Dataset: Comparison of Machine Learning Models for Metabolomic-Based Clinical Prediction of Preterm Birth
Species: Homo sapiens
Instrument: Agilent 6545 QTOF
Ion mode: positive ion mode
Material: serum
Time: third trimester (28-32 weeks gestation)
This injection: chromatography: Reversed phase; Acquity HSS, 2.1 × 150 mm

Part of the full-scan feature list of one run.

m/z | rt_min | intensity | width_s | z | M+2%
90.055 | 1.05 | 6.5e2 | 14 | - | -
324.127 | 1.06 | 1.4e3 | 8 | - | -
178.107 | 1.06 | 1.2e3 | 9 | - | -
188.092 | 1.06 | 1.1e3 | 7 | - | -
228.084 | 1.06 | 7.8e2 | 10 | - | -
200.090 | 1.06 | 7.3e2 | 10 | - | -
275.110 | 1.06 | 6.9e2 | 9 | - | -
247.078 | 1.06 | 5.9e2 | 10 | - | -
217.068 | 1.06 | 2.2e3 | 11 | - | -
70.065 | 1.06 | 6.3e2 | 11 | - | -
202.108 | 1.06 | 6.3e2 | 8 | - | -
213.036 | 1.07 | 2.8e3 | 7 | - | -
160.097 | 1.07 | 9.7e2 | 11 | - | -
261.094 | 1.07 | 6.3e2 | 11 | - | -
156.063 | 1.07 | 9.3e2 | 11 | - | -
294.154 | 1.07 | 8.1e2 | 11 | - | -
104.071 | 1.09 | 6.6e2 | 12 | - | -
86.096 | 1.11 | 1.7e3 | 9 | - | -
192.086 | 1.11 | 1.5e3 | 12 | - | -
154.047 | 1.12 | 2.0e3 | 8 | - | -
100.075 | 1.12 | 1.0e3 | 10 | - | -
229.067 | 1.12 | 2.5e3 | 9 | - | -
184.058 | 1.12 | 6.4e2 | 11 | - | -
89.071 | 1.14 | 1.1e3 | 5 | - | -
98.984 | 1.14 | 8.5e2 | 10 | - | -
153.065 | 1.15 | 6.4e2 | 11 | - | -
131.929 | 1.16 | 1.5e3 | 8 | - | -
172.956 | 1.16 | 6.4e2 | 9 | - | -
261.022 | 1.17 | 1.7e3 | 9 | - | -
223.048 | 1.17 | 1.1e3 | 8 | - | -
81.009 | 1.17 | 8.6e2 | 6 | - | -
202.060 | 1.17 | 7.2e2 | 6 | - | -
104.039 | 1.17 | 9.0e2 | 8 | - | -
182.951 | 1.17 | 8.6e2 | 9 | - | -
209.059 | 1.18 | 1.7e3 | 7 | - | -
194.556 | 1.18 | 6.2e2 | 8 | - | -
112.530 | 1.18 | 2.7e3 | 7 | - | -
156.036 | 1.18 | 1.6e3 | 7 | - | -
103.023 | 1.20 | 2.2e3 | 7 | - | -
112.990 | 1.20 | 1.0e3 | 7 | - | -
191.971 | 1.21 | 7.0e2 | 4 | - | -
238.013 | 1.21 | 1.6e3 | 7 | - | -
158.046 | 1.22 | 7.4e2 | 4 | - | -
66.004 | 1.23 | 1.5e3 | 6 | - | -
94.504 | 1.23 | 1.2e3 | 7 | - | -
269.053 | 1.23 | 3.2e3 | 5 | - | -
192.979 | 1.23 | 2.6e3 | 5 | - | -
86.517 | 1.23 | 1.8e3 | 5 | - | -
188.000 | 1.23 | 9.7e2 | 7 | - | -
132.004 | 1.23 | 8.1e2 | 4 | - | -
136.048 | 1.23 | 7.9e2 | 3 | - | -
132.987 | 1.23 | 6.1e2 | 3 | - | -
89.507 | 1.24 | 2.0e3 | 5 | - | -
215.069 | 1.24 | 1.2e3 | 3 | - | -
193.997 | 1.24 | 1.1e3 | 6 | - | -
286.043 | 1.24 | 8.4e2 | 5 | - | -
137.019 | 1.24 | 7.3e2 | 5 | - | -
147.031 | 1.24 | 6.2e2 | 8 | - | -
85.498 | 1.24 | 6.0e2 | 6 | - | -
97.968 | 1.24 | 5.9e2 | 5 | - | -
111.020 | 1.24 | 7.3e2 | 14 | - | -
324.127 | 1.25 | 2.1e3 | 3 | - | -
313.080 | 1.25 | 1.0e3 | 2 | - | -
196.042 | 1.25 | 9.2e2 | 5 | - | -
279.104 | 1.25 | 7.6e2 | 3 | - | -
221.032 | 1.25 | 3.4e3 | 9 | - | -
219.084 | 1.25 | 2.7e3 | 6 | - | -
275.073 | 1.25 | 8.5e2 | 6 | - | -
208.068 | 1.25 | 7.8e2 | 4 | - | -
302.120 | 1.26 | 2.5e3 | 4 | 1 | -
230.063 | 1.26 | 1.4e3 | 4 | - | -
299.028 | 1.26 | 1.4e3 | 6 | - | -
284.168 | 1.26 | 1.2e3 | 2 | - | -
381.135 | 1.26 | 9.5e2 | 3 | - | -
233.099 | 1.26 | 9.5e2 | 7 | - | -
303.030 | 1.26 | 6.8e2 | 4 | - | -
166.085 | 1.27 | 2.4e3 | 4 | - | -
174.150 | 1.27 | 2.3e3 | 4 | - | -
205.068 | 1.27 | 2.2e3 | 5 | - | -
204.063 | 1.27 | 2.1e3 | 3 | - | -
110.070 | 1.27 | 2.1e3 | 3 | - | -
204.123 | 1.27 | 2.0e3 | 4 | - | -
152.031 | 1.27 | 2.0e3 | 4 | - | -
128.070 | 1.27 | 1.9e3 | 3 | - | -
174.991 | 1.27 | 1.9e3 | 8 | - | -
293.170 | 1.27 | 1.7e3 | 3 | - | -
242.101 | 1.27 | 1.4e3 | 4 | - | -
234.132 | 1.27 | 1.4e3 | 4 | - | -
191.019 | 1.27 | 1.4e3 | 3 | - | -
254.123 | 1.27 | 1.4e3 | 2 | - | -
203.138 | 1.27 | 1.2e3 | 3 | - | -
388.228 | 1.27 | 1.2e3 | 3 | - | -
240.083 | 1.27 | 1.2e3 | 4 | - | -
84.044 | 1.27 | 9.9e2 | 3 | - | -
209.054 | 1.27 | 9.7e2 | 4 | - | -
153.102 | 1.27 | 9.3e2 | 3 | - | -
206.102 | 1.27 | 8.9e2 | 3 | - | -
223.107 | 1.27 | 8.1e2 | 4 | - | -
174.077 | 1.27 | 7.9e2 | 4 | - | -
574.291 | 1.27 | 7.9e2 | 3 | - | -
155.084 | 1.27 | 7.4e2 | 3 | - | -
233.114 | 1.27 | 7.2e2 | 3 | - | -
269.113 | 1.27 | 7.2e2 | 3 | - | -
245.075 | 1.27 | 6.2e2 | 1 | - | -
286.092 | 1.27 | 6.1e2 | 3 | - | -
204.085 | 1.27 | 6.1e2 | 3 | - | -
260.112 | 1.27 | 4.2e3 | 3 | - | -
95.049 | 1.27 | 3.6e3 | 3 | - | -
216.097 | 1.27 | 3.2e3 | 3 | - | -
232.117 | 1.27 | 3.1e3 | 3 | - | -
186.111 | 1.27 | 3.0e3 | 3 | - | -
344.132 | 1.27 | 2.8e3 | 2 | 1 | -
104.053 | 1.27 | 2.8e3 | 3 | - | -
172.096 | 1.27 | 2.7e3 | 3 | - | -
318.118 | 1.27 | 2.5e3 | 2 | - | -
176.091 | 1.27 | 2.4e3 | 3 | - | -
160.107 | 1.27 | 2.3e3 | 4 | - | -
234.096 | 1.27 | 2.2e3 | 3 | 1 | -
158.117 | 1.27 | 2.1e3 | 3 | - | -
287.650 | 1.27 | 2.1e3 | 3 | 2 | -
152.069 | 1.27 | 1.9e3 | 5 | - | -
146.117 | 1.27 | 1.7e3 | 4 | - | -
227.138 | 1.27 | 1.7e3 | 3 | - | -
299.195 | 1.27 | 1.6e3 | 3 | - | -
113.034 | 1.27 | 1.5e3 | 3 | - | -
187.108 | 1.27 | 1.4e3 | 4 | - | -
198.112 | 1.27 | 1.3e3 | 4 | - | -
200.126 | 1.27 | 1.3e3 | 4 | - | -
146.091 | 1.27 | 1.3e3 | 3 | - | -
210.111 | 1.27 | 1.3e3 | 4 | - | -
201.122 | 1.27 | 1.3e3 | 3 | - | -
246.097 | 1.27 | 1.2e3 | 3 | - | -
227.102 | 1.27 | 1.2e3 | 3 | - | -
216.122 | 1.27 | 1.1e3 | 3 | - | -
253.117 | 1.27 | 1.1e3 | 5 | - | -
275.119 | 1.27 | 1.1e3 | 2 | - | -
246.133 | 1.27 | 1.0e3 | 4 | - | -
267.058 | 1.27 | 1.0e3 | 3 | - | -
190.143 | 1.27 | 1.0e3 | 4 | - | -
228.123 | 1.27 | 9.8e2 | 4 | - | -
114.055 | 1.27 | 9.8e2 | 4 | - | -
230.110 | 1.27 | 9.2e2 | 3 | - | -
315.190 | 1.27 | 9.2e2 | 3 | - | -
172.040 | 1.27 | 9.2e2 | 5 | - | -
196.096 | 1.27 | 8.1e2 | 4 | - | -
132.065 | 1.27 | 8.0e2 | 5 | - | -
247.130 | 1.27 | 7.9e2 | 3 | - | -
267.169 | 1.27 | 7.7e2 | 4 | - | -
312.163 | 1.27 | 7.7e2 | 2 | - | -
148.133 | 1.27 | 7.5e2 | 3 | - | -
176.127 | 1.27 | 7.4e2 | 5 | - | -
171.112 | 1.27 | 7.3e2 | 3 | - | -
318.078 | 1.27 | 7.2e2 | 4 | - | -
250.127 | 1.27 | 7.1e2 | 2 | - | -
245.064 | 1.27 | 7.0e2 | 6 | - | -
263.109 | 1.27 | 6.8e2 | 6 | - | -
56.049 | 1.27 | 6.7e2 | 3 | - | -
337.061 | 1.27 | 6.7e2 | 2 | - | -
125.073 | 1.27 | 6.3e2 | 5 | - | -
297.179 | 1.27 | 6.1e2 | 3 | - | -
174.120 | 1.28 | 4.1e3 | 4 | - | -
213.122 | 1.28 | 3.7e3 | 4 | - | -
337.145 | 1.28 | 3.5e3 | 5 | 1 | 18
110.059 | 1.28 | 3.5e3 | 4 | - | -
138.091 | 1.28 | 2.9e3 | 4 | - | -
89.070 | 1.28 | 2.7e3 | 5 | - | -
153.040 | 1.28 | 2.7e3 | 3 | - | -
148.096 | 1.28 | 2.5e3 | 4 | - | -
241.154 | 1.28 | 1.9e3 | 5 | - | -
231.047 | 1.28 | 1.8e3 | 3 | - | -
214.108 | 1.28 | 1.7e3 | 4 | - | -
244.124 | 1.28 | 1.6e3 | 3 | - | -
259.127 | 1.28 | 1.6e3 | 3 | - | -
305.082 | 1.28 | 1.5e3 | 3 | - | -
312.110 | 1.28 | 1.4e3 | 3 | - | -
102.054 | 1.28 | 1.4e3 | 3 | - | -
248.112 | 1.28 | 1.4e3 | 3 | - | -
143.032 | 1.28 | 1.4e3 | 6 | - | -
116.106 | 1.28 | 1.3e3 | 3 | - | -
139.074 | 1.28 | 1.3e3 | 4 | - | -
206.138 | 1.28 | 1.3e3 | 4 | - | -
230.138 | 1.28 | 1.2e3 | 4 | - | -
170.091 | 1.28 | 1.2e3 | 4 | - | -
308.132 | 1.28 | 1.2e3 | 4 | - | -
153.064 | 1.28 | 1.1e3 | 5 | - | -
226.107 | 1.28 | 1.0e3 | 4 | - | -
190.052 | 1.28 | 9.2e2 | 3 | - | -
405.025 | 1.28 | 8.7e2 | 3 | - | -
211.068 | 1.28 | 8.3e2 | 3 | - | -
225.122 | 1.28 | 8.2e2 | 4 | - | -
357.164 | 1.28 | 8.1e2 | 2 | - | -
248.148 | 1.28 | 8.0e2 | 3 | - | -
232.086 | 1.28 | 7.8e2 | 8 | - | -
184.107 | 1.28 | 7.7e2 | 4 | - | -
222.132 | 1.28 | 7.6e2 | 3 | - | -
126.065 | 1.28 | 7.4e2 | 3 | - | -
277.089 | 1.28 | 7.2e2 | 4 | - | -
272.110 | 1.28 | 7.1e2 | 4 | - | -
326.123 | 1.28 | 7.0e2 | 3 | - | -
256.079 | 1.28 | 6.2e2 | 5 | - | -
